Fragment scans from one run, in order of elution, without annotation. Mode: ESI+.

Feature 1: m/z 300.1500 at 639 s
223.1070 <3>; 237.1358 <8>; 240.1690 <17>; 241.1238 <11>; 242.9881 <5>; 254.1242 <12>; 255.8993 <4>; 258.2381 <5>; 264.0074 <3>; 265.1944 <6>; 270.0043 <3>; 273.0662 <5>; 282.2560 <44>; 283.1476 <100>

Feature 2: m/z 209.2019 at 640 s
113.0291 <6>; 124.0456 <6>; 133.1371 <6>; 135.1815 <5>; 139.0844 <22>; 149.0089 <56>; 151.0793 <6>; 152.9886 <7>; 163.1605 <9>; 167.1795 <45>; 182.2064 <27>; 191.0555 <100>; 192.1465 <5>; 209.2010 <31>

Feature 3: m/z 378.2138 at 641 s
92.9750 <45>; 99.0450 <73>; 115.0740 <62>; 172.8132 <63>; 183.8750 <58>; 184.9070 <49>; 360.1137 <100>

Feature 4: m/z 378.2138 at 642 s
97.0867 <21>; 99.0843 <27>; 111.0784 <22>; 113.0611 <20>; 115.0581 <21>; 123.0743 <19>; 141.0875 <19>; 248.0443 <22>; 292.9651 <26>; 318.1657 <30>; 320.0289 <32>; 343.1865 <39>; 360.1659 <88>; 361.1733 <100>

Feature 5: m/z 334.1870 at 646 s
97.1241 <43>; 99.1220 <34>; 101.0827 <42>; 109.1187 <27>; 113.0184 <32>; 115.1029 <28>; 149.1342 <28>; 157.0928 <31>; 167.1086 <23>; 169.0825 <33>; 171.0645 <38>; 299.1697 <27>; 316.2066 <55>; 317.1226 <100>

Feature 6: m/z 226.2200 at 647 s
111.1406 <10>; 123.1617 <25>; 141.1179 <38>; 154.1441 <6>; 166.1049 <83>; 167.1244 <100>; 169.1713 <7>; 171.0248 <5>; 180.1767 <16>; 184.0974 <8>; 185.0487 <7>; 198.1243 <12>; 208.1361 <68>; 209.0785 <42>

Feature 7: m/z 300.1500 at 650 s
193.1255 <1>; 222.1182 <1>; 238.1104 <1>; 240.2711 <2>; 241.1574 <2>; 241.9601 <1>; 254.1862 <1>; 255.2071 <2>; 264.1403 <1>; 265.1587 <1>; 282.1485 <7>; 283.2265 <16>; 284.0003 <1>; 300.1493 <100>

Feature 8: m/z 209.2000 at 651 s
100.1282 <11>; 113.1313 <6>; 121.1370 <4>; 133.1038 <3>; 139.1266 <17>; 148.9997 <37>; 151.0511 <11>; 152.2000 <10>; 153.0961 <7>; 163.0357 <9>; 167.0212 <37>; 181.2113 <4>; 191.0224 <100>; 192.2177 <5>

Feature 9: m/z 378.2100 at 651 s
99.0441 <100>; 115.0762 <74>; 142.0967 <55>; 268.1423 <52>; 320.0761 <80>; 359.2135 <53>; 359.7547 <49>

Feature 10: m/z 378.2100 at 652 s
97.0718 <36>; 111.0831 <25>; 115.1297 <20>; 123.0275 <20>; 141.1376 <18>; 195.0610 <20>; 248.2741 <15>; 293.1500 <35>; 318.0540 <35>; 320.1429 <26>; 341.9760 <13>; 343.1683 <32>; 360.2710 <100>; 361.1544 <66>

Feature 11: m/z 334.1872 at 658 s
97.1027 <41>; 99.1189 <13>; 111.0916 <12>; 113.0128 <21>; 115.1173 <26>; 131.0773 <14>; 149.1260 <36>; 155.1943 <12>; 167.0613 <16>; 169.1537 <27>; 171.1428 <26>; 299.1465 <24>; 316.1299 <33>; 317.1479 <100>

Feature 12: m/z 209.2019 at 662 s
113.0401 <6>; 123.1362 <6>; 135.1643 <7>; 139.0638 <21>; 149.0378 <60>; 151.0862 <12>; 152.1611 <6>; 153.0936 <12>; 167.0689 <63>; 173.1393 <9>; 181.1997 <7>; 182.2180 <35>; 191.0863 <100>; 192.0847 <10>

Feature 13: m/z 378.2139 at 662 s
99.0442 <100>; 111.0807 <69>; 126.8903 <50>; 134.1560 <58>; 151.0999 <46>; 187.0241 <64>; 235.8581 <48>; 257.8670 <58>; 268.9369 <58>; 287.7031 <62>; 293.0695 <49>; 328.8914 <56>; 360.1133 <50>; 360.2155 <65>

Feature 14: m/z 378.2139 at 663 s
99.1009 <19>; 101.1163 <19>; 115.0535 <18>; 123.1087 <14>; 195.1159 <14>; 292.9985 <28>; 318.0857 <36>; 319.0664 <24>; 320.0960 <16>; 336.0609 <15>; 337.1818 <15>; 343.2254 <20>; 360.2043 <100>; 361.1990 <66>

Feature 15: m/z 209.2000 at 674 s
121.1649 <2>; 135.1328 <7>; 139.1032 <15>; 149.0168 <52>; 151.0907 <6>; 153.1735 <6>; 163.1559 <6>; 165.1741 <3>; 167.1453 <32>; 173.1696 <4>; 177.1650 <2>; 182.1967 <33>; 191.0935 <100>; 192.2123 <9>

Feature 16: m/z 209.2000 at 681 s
100.0828 <4>; 113.0370 <2>; 121.1177 <3>; 125.1005 <2>; 133.1346 <3>; 138.1013 <2>; 139.1324 <13>; 148.9511 <56>; 151.1596 <7>; 166.9649 <40>; 173.1849 <2>; 181.1314 <5>; 182.1953 <29>; 191.0024 <100>

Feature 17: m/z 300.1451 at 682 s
113.0005 <3>; 181.1427 <3>; 200.1197 <4>; 209.0563 <6>; 213.0622 <4>; 237.1297 <5>; 240.2042 <11>; 241.0062 <6>; 242.1108 <7>; 254.2306 <13>; 258.9547 <4>; 263.8556 <10>; 282.2588 <35>; 283.0952 <100>

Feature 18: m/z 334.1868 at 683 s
99.0986 <16>; 101.1383 <47>; 109.0614 <41>; 113.1032 <29>; 115.1053 <47>; 131.0908 <20>; 167.0513 <26>; 169.0659 <33>; 171.0877 <45>; 249.0369 <20>; 275.0774 <20>; 299.1989 <20>; 316.2373 <54>; 317.2633 <100>

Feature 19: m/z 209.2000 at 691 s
135.1593 <6>; 139.0744 <21>; 149.0105 <59>; 151.0502 <8>; 152.1240 <13>; 153.1118 <7>; 163.2102 <11>; 166.1185 <8>; 167.0660 <41>; 173.1447 <4>; 181.1635 <5>; 182.2077 <30>; 191.0027 <100>; 192.0893 <7>

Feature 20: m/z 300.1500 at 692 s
169.1254 <5>; 170.2126 <5>; 200.2059 <7>; 225.1919 <5>; 240.0691 <8>; 241.1384 <7>; 242.2888 <8>; 245.1110 <5>; 254.2341 <17>; 259.0497 <6>; 264.2269 <9>; 272.9944 <5>; 282.2757 <55>; 283.1542 <100>

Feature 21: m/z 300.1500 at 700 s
111.1100 <8>; 168.1059 <5>; 224.9937 <6>; 237.1870 <8>; 239.2618 <4>; 240.1964 <10>; 241.0807 <19>; 254.2185 <4>; 255.2448 <4>; 264.2575 <10>; 265.2010 <5>; 282.0960 <36>; 283.1541 <100>; 297.0490 <4>

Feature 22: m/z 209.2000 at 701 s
100.1174 <5>; 124.1382 <5>; 135.0728 <7>; 139.0795 <21>; 149.0342 <64>; 151.1302 <9>; 152.1055 <11>; 153.0840 <7>; 163.1856 <6>; 167.0439 <45>; 181.1437 <4>; 182.1281 <28>; 191.0380 <100>; 192.2422 <9>

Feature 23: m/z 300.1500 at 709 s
123.9826 <4>; 168.0677 <7>; 195.0016 <5>; 212.1799 <4>; 215.0655 <5>; 223.1321 <7>; 240.1539 <21>; 241.0428 <9>; 244.0418 <10>; 253.2755 <5>; 254.1934 <6>; 265.1785 <11>; 282.2104 <42>; 283.1142 <100>

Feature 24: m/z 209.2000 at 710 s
83.0525 <4>; 113.1192 <3>; 123.0827 <3>; 124.0765 <7>; 139.1402 <15>; 149.0110 <59>; 151.1602 <11>; 152.1600 <13>; 153.1796 <7>; 167.1584 <28>; 181.1110 <8>; 182.2144 <29>; 191.0963 <100>; 193.1349 <3>

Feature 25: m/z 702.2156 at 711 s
149.0458 <8>; 223.0641 <22>; 232.0561 <5>; 267.0000 <17>; 281.0527 <25>; 285.0110 <20>; 299.0641 <12>; 318.2123 <5>; 341.0186 <36>; 355.0706 <100>; 359.0293 <21>; 371.1028 <5>; 429.0949 <8>; 467.3862 <5>

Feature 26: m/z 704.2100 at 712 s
223.0646 <13>; 225.1192 <9>; 357.1049 <9>; 371.1355 <21>; 372.0651 <14>; 373.1294 <28>; 431.1398 <21>; 445.0671 <30>; 446.0798 <17>; 447.1673 <73>; 652.9383 <9>; 668.4080 <23>; 669.1036 <100>; 686.8018 <15>

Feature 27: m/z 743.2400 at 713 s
553.2911 <18>; 555.3394 <17>; 613.3628 <30>; 627.2344 <18>; 657.4989 <17>; 658.1864 <53>; 659.1293 <32>; 683.2780 <30>; 685.2170 <39>; 699.3125 <36>; 724.7770 <20>; 725.5132 <100>; 726.6068 <34>; 734.7321 <22>

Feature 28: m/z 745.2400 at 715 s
449.2129 <13>; 599.5978 <24>; 613.3712 <12>; 615.3267 <22>; 643.7371 <11>; 651.2107 <11>; 660.2250 <20>; 661.1497 <18>; 685.4606 <37>; 687.4022 <24>; 701.0696 <16>; 703.4632 <10>; 727.5633 <100>; 728.6833 <70>

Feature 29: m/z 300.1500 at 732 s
134.0383 <4>; 153.9790 <4>; 237.1563 <5>; 240.2544 <5>; 241.0491 <10>; 242.1755 <4>; 243.0420 <5>; 245.1019 <3>; 254.2328 <15>; 256.1570 <4>; 258.1414 <4>; 264.2674 <5>; 283.1713 <100>; 287.8947 <4>

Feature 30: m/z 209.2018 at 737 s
113.0904 <5>; 135.1527 <6>; 149.1198 <70>; 151.1548 <8>; 152.1675 <16>; 153.1487 <7>; 163.1262 <6>; 166.1746 <7>; 167.0890 <48>; 177.1133 <6>; 181.1822 <6>; 182.2299 <30>; 191.0723 <100>; 192.1869 <10>

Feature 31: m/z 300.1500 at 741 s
154.0305 <3>; 211.9216 <5>; 225.2201 <7>; 237.2898 <5>; 240.1864 <4>; 241.2401 <11>; 242.0453 <7>; 243.1052 <5>; 254.3107 <5>; 255.1934 <3>; 256.2223 <3>; 281.2809 <3>; 282.2190 <36>; 283.0936 <100>

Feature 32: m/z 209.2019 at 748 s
113.0685 <3>; 123.1548 <5>; 135.1562 <3>; 139.0588 <26>; 147.1000 <3>; 149.0180 <69>; 151.1410 <10>; 163.0693 <6>; 167.0057 <49>; 177.0998 <8>; 181.1356 <6>; 182.1422 <34>; 191.0904 <100>; 192.1556 <4>

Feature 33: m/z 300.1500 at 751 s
112.0176 <5>; 212.0418 <3>; 237.1113 <4>; 240.1187 <10>; 241.1023 <15>; 242.0859 <3>; 243.1354 <6>; 255.1749 <4>; 258.0069 <4>; 259.0326 <4>; 264.2675 <4>; 265.2314 <8>; 282.2478 <50>; 283.1072 <100>

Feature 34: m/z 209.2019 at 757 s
100.0708 <7>; 113.0766 <3>; 121.1610 <5>; 124.1223 <6>; 139.0729 <28>; 149.1097 <63>; 153.1442 <3>; 163.0459 <5>; 166.0775 <10>; 167.1354 <35>; 181.1993 <4>; 182.1993 <34>; 191.0581 <100>; 192.1734 <5>

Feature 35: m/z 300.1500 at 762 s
183.1406 <5>; 200.1975 <4>; 211.0676 <4>; 218.1032 <3>; 237.1323 <5>; 240.1453 <7>; 241.1023 <5>; 254.1490 <15>; 258.7855 <5>; 264.2636 <7>; 265.2366 <7>; 269.0764 <4>; 282.1399 <42>; 283.0446 <100>

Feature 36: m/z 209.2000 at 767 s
97.1080 <3>; 107.0427 <2>; 137.0652 <3>; 138.1477 <3>; 148.9763 <78>; 151.0946 <11>; 152.1639 <17>; 153.1833 <9>; 166.9890 <60>; 173.1165 <4>; 177.1365 <5>; 182.2000 <32>; 191.0717 <100>; 192.1794 <11>

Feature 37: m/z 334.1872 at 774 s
97.0620 <55>; 99.0800 <25>; 101.0993 <42>; 111.0551 <30>; 113.0892 <45>; 115.1514 <30>; 123.0561 <30>; 149.0867 <31>; 167.1466 <22>; 169.1274 <37>; 171.1068 <54>; 299.1047 <41>; 316.2729 <44>; 317.1147 <100>

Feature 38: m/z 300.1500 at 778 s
185.1808 <3>; 199.9705 <4>; 211.0116 <4>; 212.2410 <4>; 223.2201 <3>; 225.2176 <5>; 229.0918 <3>; 241.1170 <6>; 254.3197 <9>; 255.2059 <4>; 259.0505 <4>; 265.2217 <4>; 281.9841 <29>; 283.0838 <100>

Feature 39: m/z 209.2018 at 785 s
113.1070 <5>; 121.0747 <3>; 124.1258 <4>; 126.1547 <2>; 135.1253 <8>; 139.1266 <25>; 147.1494 <1>; 149.0452 <53>; 152.1349 <12>; 166.1925 <5>; 167.1823 <50>; 168.1151 <2>; 182.2000 <39>; 191.0858 <100>

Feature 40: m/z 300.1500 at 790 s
200.2423 <5>; 215.1083 <9>; 237.1358 <3>; 240.2224 <11>; 241.1110 <7>; 242.2378 <3>; 258.2093 <7>; 264.3006 <4>; 265.0102 <3>; 267.0026 <4>; 272.7006 <4>; 282.1051 <31>; 283.1017 <100>

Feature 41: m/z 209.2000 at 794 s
100.0976 <3>; 109.1478 <3>; 113.0519 <3>; 121.1310 <4>; 133.1344 <4>; 135.1263 <5>; 139.1530 <14>; 149.0196 <49>; 152.1383 <11>; 153.0842 <5>; 167.1154 <37>; 182.1880 <38>; 191.1025 <100>; 192.1342 <7>

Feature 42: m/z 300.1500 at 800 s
97.0960 <5>; 226.1512 <7>; 237.2413 <7>; 240.0167 <13>; 241.1309 <12>; 242.1879 <5>; 245.0598 <10>; 254.1971 <7>; 255.0943 <11>; 256.1210 <5>; 259.1235 <7>; 265.1384 <9>; 282.2450 <45>; 283.1588 <100>

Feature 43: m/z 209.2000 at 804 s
109.1441 <4>; 113.1212 <3>; 124.1258 <6>; 135.0642 <5>; 139.1060 <17>; 149.0060 <55>; 151.1356 <10>; 152.1841 <19>; 153.1352 <9>; 163.1457 <8>; 166.9909 <39>; 182.2264 <27>; 191.0463 <100>; 192.2043 <7>

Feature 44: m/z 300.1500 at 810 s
155.1031 <4>; 167.9973 <5>; 181.0015 <6>; 200.1071 <5>; 208.1951 <8>; 240.1304 <10>; 241.0737 <16>; 242.0727 <4>; 245.1698 <4>; 254.1682 <11>; 265.1912 <4>; 272.0651 <8>; 282.1035 <51>; 283.1833 <100>

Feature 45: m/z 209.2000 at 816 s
109.0598 <5>; 113.1351 <3>; 124.1510 <6>; 139.0732 <21>; 149.0279 <58>; 151.1904 <7>; 152.1760 <10>; 153.1555 <8>; 163.1660 <6>; 167.1003 <36>; 173.2031 <3>; 181.1640 <3>; 191.0369 <100>; 192.1609 <4>

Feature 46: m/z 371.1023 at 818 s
91.0578 <1>; 133.0861 <2>; 149.0454 <6>; 167.0552 <1>; 181.0840 <1>; 209.0803 <1>; 239.1251 <1>; 267.0001 <66>; 268.9788 <4>; 281.0526 <10>; 285.0108 <100>; 299.0618 <5>; 339.0397 <4>; 355.0711 <85>

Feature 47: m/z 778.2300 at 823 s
297.1376 <6>; 371.1806 <10>; 373.1747 <11>; 429.1630 <6>; 431.1880 <9>; 445.1522 <5>; 447.2064 <10>; 503.1549 <8>; 504.1879 <7>; 505.1210 <19>; 519.4114 <6>; 521.2634 <10>; 742.4321 <22>; 743.2458 <100>

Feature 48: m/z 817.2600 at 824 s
309.2623 <6>; 591.5693 <7>; 687.4437 <6>; 711.5126 <6>; 715.3552 <6>; 732.2279 <14>; 756.8032 <5>; 757.6041 <11>; 759.2023 <16>; 773.4027 <12>; 781.1929 <8>; 798.9264 <15>; 799.6401 <100>; 800.7252 <37>

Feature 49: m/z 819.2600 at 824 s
307.2659 <15>; 521.1554 <13>; 575.1440 <13>; 609.4884 <16>; 629.3890 <13>; 637.8314 <16>; 689.3298 <16>; 731.5711 <13>; 733.6951 <23>; 758.9882 <20>; 761.4186 <14>; 775.1696 <22>; 801.4725 <100>; 802.6648 <39>

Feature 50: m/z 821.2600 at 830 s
375.1434 <24>; 635.4088 <24>; 673.4175 <16>; 689.2991 <17>; 691.2662 <19>; 735.4167 <16>; 736.3015 <100>; 740.1110 <28>; 761.3345 <50>; 763.1414 <26>; 777.0200 <28>; 785.4161 <44>; 803.3915 <77>; 804.5973 <77>

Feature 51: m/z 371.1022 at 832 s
106.0863 <10>; 123.0417 <7>; 133.0858 <11>; 181.0851 <6>; 183.0647 <6>; 209.0784 <7>; 255.1201 <7>; 267.0002 <64>; 268.2641 <11>; 281.0533 <12>; 283.1102 <6>; 285.0108 <100>; 299.0637 <7>; 355.0714 <80>

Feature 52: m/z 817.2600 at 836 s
385.3615 <9>; 386.4097 <5>; 687.5242 <5>; 713.0425 <8>; 717.3611 <5>; 731.8212 <17>; 732.6612 <8>; 735.2965 <8>; 755.6051 <6>; 756.7441 <8>; 757.5450 <7>; 759.2621 <14>; 799.4695 <100>; 800.6387 <67>

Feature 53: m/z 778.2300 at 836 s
287.1926 <10>; 296.9818 <10>; 371.3781 <10>; 373.0978 <19>; 503.5100 <12>; 505.1500 <20>; 693.0527 <16>; 717.9005 <19>; 720.0233 <11>; 734.7146 <17>; 741.5563 <21>; 743.1660 <100>; 760.3849 <12>; 761.4759 <46>

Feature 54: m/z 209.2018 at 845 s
95.1310 <3>; 113.1047 <6>; 123.1386 <6>; 124.1434 <4>; 135.1723 <5>; 149.0118 <65>; 151.1596 <8>; 152.0914 <13>; 153.1338 <7>; 167.1573 <35>; 177.1761 <4>; 181.2056 <5>; 182.2216 <34>; 191.0722 <100>

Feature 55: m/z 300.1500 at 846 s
126.9305 <5>; 212.0829 <6>; 223.2617 <5>; 239.8012 <8>; 240.7301 <5>; 241.7578 <8>; 243.0851 <5>; 253.2833 <5>; 254.2256 <14>; 258.0645 <9>; 264.2797 <5>; 265.1150 <9>; 282.2191 <50>; 283.1641 <100>

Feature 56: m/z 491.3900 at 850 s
95.0848 <15>; 128.9544 <19>; 133.0869 <27>; 161.0303 <13>; 164.9216 <65>; 177.2076 <13>; 251.2057 <17>; 357.1479 <41>; 371.1648 <100>; 372.1526 <16>; 418.9151 <15>; 435.1190 <15>

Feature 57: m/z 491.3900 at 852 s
239.1561 <12>; 270.2672 <26>; 361.1842 <11>; 371.2229 <17>; 406.0735 <11>; 431.1735 <50>; 432.0798 <19>; 433.2288 <54>; 435.2265 <23>; 455.1772 <18>; 473.2221 <100>; 474.2147 <44>; 482.7935 <78>; 483.4440 <28>

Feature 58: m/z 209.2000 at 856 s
113.1298 <5>; 120.9605 <2>; 133.0430 <3>; 135.1674 <6>; 139.1505 <21>; 149.1101 <42>; 151.1277 <9>; 152.1476 <12>; 153.1546 <9>; 163.1927 <6>; 167.1743 <37>; 181.1967 <5>; 191.0323 <100>; 192.1754 <9>

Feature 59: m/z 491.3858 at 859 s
161.8055 <17>; 164.9209 <60>; 357.1490 <43>; 371.1653 <100>; 435.1277 <30>; 474.7723 <18>; 491.3919 <20>

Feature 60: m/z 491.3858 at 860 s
270.2390 <19>; 371.2039 <22>; 403.1421 <24>; 405.9044 <17>; 407.0484 <18>; 431.1305 <49>; 432.0819 <17>; 433.1970 <54>; 447.1177 <21>; 455.2018 <23>; 472.5298 <20>; 473.4098 <100>; 474.3255 <38>; 482.9622 <99>

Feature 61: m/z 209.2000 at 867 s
100.1336 <10>; 123.1667 <4>; 124.1478 <5>; 139.1156 <18>; 148.9891 <56>; 151.1895 <5>; 152.1444 <9>; 153.1795 <9>; 163.1452 <5>; 166.2057 <6>; 167.0376 <39>; 173.0919 <4>; 181.1718 <4>; 191.1430 <100>

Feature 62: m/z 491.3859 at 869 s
128.9541 <12>; 132.9872 <14>; 141.1569 <10>; 164.9217 <66>; 192.9721 <12>; 357.1470 <36>; 371.1646 <100>; 372.1658 <14>; 410.1795 <10>; 433.6809 <10>; 435.1264 <19>; 472.9330 <12>; 474.2060 <13>

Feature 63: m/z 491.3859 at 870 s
371.2332 <18>; 403.2394 <27>; 405.9331 <19>; 407.1338 <16>; 429.1970 <16>; 431.1175 <27>; 432.2101 <24>; 433.2041 <40>; 435.2887 <15>; 447.2207 <29>; 472.7793 <17>; 473.3842 <83>; 474.2840 <42>; 483.1095 <100>

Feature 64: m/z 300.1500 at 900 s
145.1076 <4>; 179.1731 <5>; 215.1134 <7>; 223.2415 <4>; 226.1349 <6>; 240.2114 <12>; 241.0505 <6>; 254.2316 <6>; 257.1644 <5>; 258.9077 <8>; 265.1321 <4>; 281.1865 <5>; 282.1807 <45>; 283.2122 <100>

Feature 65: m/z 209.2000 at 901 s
123.1005 <5>; 124.1589 <5>; 139.1802 <14>; 148.0406 <3>; 149.1180 <59>; 151.1631 <9>; 153.1048 <8>; 163.1571 <4>; 167.1564 <39>; 168.1860 <3>; 173.2202 <4>; 182.2244 <47>; 191.1011 <100>; 192.0838 <8>

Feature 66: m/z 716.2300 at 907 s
133.0868 <4>; 149.0458 <6>; 223.0644 <12>; 225.0391 <4>; 237.0802 <43>; 266.9991 <5>; 281.0522 <16>; 285.0114 <8>; 299.0620 <9>; 341.0187 <37>; 355.0710 <100>; 359.0296 <22>; 371.1038 <10>; 429.0898 <33>

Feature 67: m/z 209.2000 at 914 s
107.1246 <2>; 112.8779 <3>; 121.1394 <5>; 122.1424 <1>; 135.0736 <9>; 139.0787 <26>; 149.0410 <71>; 150.1780 <1>; 153.1914 <7>; 165.2005 <2>; 167.0025 <56>; 168.1025 <2>; 181.1588 <3>; 191.0956 <100>

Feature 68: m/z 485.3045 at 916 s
123.0419 <51>; 137.0581 <28>; 164.9212 <100>; 179.1035 <32>; 181.0845 <71>; 195.0989 <59>; 223.0950 <37>; 253.1404 <36>; 255.1213 <31>; 256.2627 <34>; 295.1504 <39>; 344.1904 <38>; 353.1939 <69>; 425.1733 <42>

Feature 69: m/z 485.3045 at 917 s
353.2508 <23>; 359.2775 <22>; 383.2129 <18>; 397.2454 <26>; 400.1093 <24>; 401.0294 <25>; 425.1343 <100>; 427.1510 <50>; 449.3162 <30>; 466.3099 <28>; 467.3009 <90>; 468.3142 <27>; 476.1124 <34>; 476.8916 <26>

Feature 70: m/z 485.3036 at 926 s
123.0418 <33>; 164.9207 <100>; 181.0841 <52>; 195.0998 <32>; 197.0775 <48>; 209.0791 <33>; 253.1423 <26>; 256.2655 <58>; 297.1315 <27>; 315.2679 <25>; 330.1772 <31>; 344.1910 <44>; 348.1521 <27>; 425.1825 <35>

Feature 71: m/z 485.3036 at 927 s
253.1514 <33>; 353.1590 <26>; 355.2502 <28>; 359.3119 <31>; 397.2467 <29>; 401.0295 <27>; 411.3443 <23>; 425.1949 <66>; 426.3076 <29>; 427.3230 <36>; 441.1986 <23>; 467.2601 <100>; 468.3270 <66>; 476.7120 <33>

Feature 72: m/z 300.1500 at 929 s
123.0279 <4>; 140.0848 <4>; 210.1566 <4>; 214.9041 <6>; 223.1615 <7>; 239.1295 <6>; 240.1087 <10>; 241.0607 <8>; 254.1383 <5>; 255.2319 <4>; 265.2984 <6>; 272.1660 <4>; 282.2664 <50>; 283.1244 <100>

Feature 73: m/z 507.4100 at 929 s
109.1011 <13>; 173.9516 <33>; 225.0056 <25>; 240.9369 <35>; 243.0170 <27>; 271.0502 <18>; 282.9730 <17>; 357.1480 <36>; 371.1693 <28>; 407.9593 <21>; 424.9876 <19>; 427.0059 <15>; 488.9493 <100>; 489.9543 <20>

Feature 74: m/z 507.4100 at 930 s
357.1838 <21>; 377.3032 <22>; 419.3468 <28>; 423.0866 <16>; 445.4367 <16>; 447.1266 <96>; 448.4471 <65>; 449.2865 <37>; 461.3058 <14>; 463.2381 <15>; 471.1744 <16>; 489.3266 <100>; 490.2829 <35>; 498.7423 <27>

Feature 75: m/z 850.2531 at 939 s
149.0457 <11>; 221.0863 <7>; 223.0646 <10>; 225.0462 <8>; 267.0001 <14>; 281.0522 <26>; 285.0104 <27>; 299.0610 <14>; 334.3675 <6>; 341.0192 <37>; 355.0712 <100>; 359.0298 <15>; 429.0856 <7>; 678.3434 <7>

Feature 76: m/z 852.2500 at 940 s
355.0942 <17>; 356.1420 <8>; 357.0852 <12>; 371.1085 <7>; 373.0870 <6>; 429.2067 <6>; 431.1588 <5>; 445.1833 <7>; 447.1617 <6>; 504.1432 <4>; 505.0991 <8>; 577.2119 <4>; 579.1947 <8>; 817.1241 <100>

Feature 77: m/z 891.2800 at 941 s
427.3212 <35>; 591.4614 <30>; 748.3354 <44>; 749.2603 <21>; 795.5305 <23>; 804.8439 <23>; 806.1992 <100>; 809.4481 <22>; 830.4849 <68>; 831.3228 <79>; 853.0214 <24>; 855.3135 <32>; 872.6902 <39>; 873.6974 <59>

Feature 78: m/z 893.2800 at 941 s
260.2837 <32>; 397.2240 <29>; 447.1300 <52>; 449.1249 <43>; 541.0540 <44>; 573.4017 <56>; 723.3395 <26>; 833.3759 <85>; 835.1050 <46>; 849.0852 <47>; 857.3301 <45>; 861.7424 <62>; 875.0791 <71>; 875.7715 <100>

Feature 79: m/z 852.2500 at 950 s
281.0459 <5>; 355.1316 <21>; 356.1274 <7>; 357.0204 <15>; 371.0981 <8>; 429.0205 <5>; 431.0892 <5>; 446.1177 <11>; 447.1989 <7>; 504.2143 <4>; 521.1917 <6>; 579.2052 <10>; 815.2689 <7>; 817.1163 <100>

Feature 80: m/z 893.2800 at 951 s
425.2912 <25>; 469.4996 <21>; 703.7751 <20>; 741.6249 <35>; 743.2731 <21>; 751.5121 <19>; 777.2103 <26>; 808.0309 <56>; 833.0292 <77>; 835.2574 <67>; 849.3306 <51>; 875.0750 <34>; 875.6995 <100>; 876.5515 <34>

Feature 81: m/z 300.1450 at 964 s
168.0522 <4>; 200.0759 <3>; 212.2461 <6>; 237.1506 <7>; 241.1962 <9>; 242.1487 <4>; 254.2248 <7>; 255.2370 <7>; 282.1947 <39>; 283.1042 <100>

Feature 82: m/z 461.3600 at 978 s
83.1078 <10>; 113.0928 <8>; 141.0869 <87>; 149.0950 <7>; 155.1679 <65>; 167.1295 <2>; 289.1638 <100>; 303.0699 <89>; 307.1951 <38>; 320.2128 <2>; 321.2895 <28>; 403.1902 <2>; 443.2035 <3>; 452.9272 <2>

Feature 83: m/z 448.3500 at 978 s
99.1175 <12>; 141.1339 <44>; 142.1566 <26>; 149.1112 <6>; 150.0200 <3>; 288.3263 <4>; 289.2245 <34>; 290.1935 <55>; 307.2087 <8>; 308.2143 <13>; 344.0062 <2>; 430.3748 <1>; 431.4799 <11>; 432.1444 <100>

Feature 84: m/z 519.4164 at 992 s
361.2375 <12>; 403.3375 <15>; 419.2669 <12>; 434.0705 <22>; 435.0533 <24>; 445.1385 <14>; 459.2305 <85>; 460.7061 <23>; 461.3228 <36>; 475.0444 <24>; 477.0074 <14>; 483.3150 <19>; 501.3247 <100>; 502.2748 <38>

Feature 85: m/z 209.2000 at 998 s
99.0797 <2>; 111.1204 <2>; 121.1199 <6>; 124.1576 <5>; 135.1352 <3>; 139.1551 <23>; 149.0535 <80>; 149.9037 <2>; 152.1739 <10>; 153.1966 <13>; 163.1956 <7>; 167.0802 <49>; 173.1968 <3>; 191.0949 <100>

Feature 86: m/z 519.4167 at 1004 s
431.2123 <10>; 434.0960 <20>; 435.0910 <14>; 443.2199 <12>; 445.1797 <11>; 459.1583 <36>; 460.0735 <19>; 461.1678 <40>; 462.0502 <12>; 475.1524 <21>; 483.2161 <9>; 501.3459 <100>; 502.2961 <23>; 508.7027 <12>

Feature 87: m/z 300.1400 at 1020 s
139.0233 <5>; 195.0735 <4>; 199.1966 <4>; 199.9377 <6>; 213.0656 <4>; 214.9795 <5>; 226.2615 <6>; 242.0710 <6>; 253.2429 <5>; 254.0558 <6>; 254.9992 <6>; 263.9290 <7>; 282.3448 <38>; 283.1125 <100>

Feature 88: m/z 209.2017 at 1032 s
83.0376 <4>; 99.1210 <4>; 100.1340 <12>; 113.0801 <5>; 135.1465 <9>; 149.0049 <70>; 153.1549 <11>; 163.1554 <4>; 167.0359 <47>; 177.1561 <4>; 181.1422 <6>; 182.1504 <50>; 191.0685 <100>; 192.2288 <15>

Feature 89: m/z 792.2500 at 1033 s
373.3057 <21>; 503.0715 <20>; 505.0810 <36>; 649.0562 <23>; 662.3799 <20>; 706.5587 <18>; 707.3297 <64>; 733.0014 <24>; 734.3118 <47>; 743.1474 <100>; 756.2350 <24>; 774.3818 <48>; 775.5522 <50>; 783.6702 <25>

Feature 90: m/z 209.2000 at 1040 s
100.0804 <11>; 113.0574 <8>; 135.0555 <5>; 139.1041 <36>; 148.9836 <66>; 151.0347 <7>; 152.1375 <14>; 153.1135 <14>; 163.1861 <7>; 166.1996 <7>; 167.0910 <45>; 182.1684 <42>; 191.0839 <100>; 192.1594 <9>

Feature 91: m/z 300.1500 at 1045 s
151.1190 <4>; 208.9871 <3>; 212.1629 <6>; 218.7632 <3>; 222.2516 <6>; 241.0821 <10>; 254.2122 <13>; 257.2059 <3>; 259.0489 <4>; 264.1649 <9>; 265.1449 <10>; 282.1788 <54>; 283.2491 <100>

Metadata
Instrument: LTQ Velos ETD
Study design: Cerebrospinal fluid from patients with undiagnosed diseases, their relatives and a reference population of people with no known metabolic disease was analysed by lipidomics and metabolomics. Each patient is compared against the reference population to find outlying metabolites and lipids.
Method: LC-MS/MS lipidomics, positive mode
Run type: blank
Study: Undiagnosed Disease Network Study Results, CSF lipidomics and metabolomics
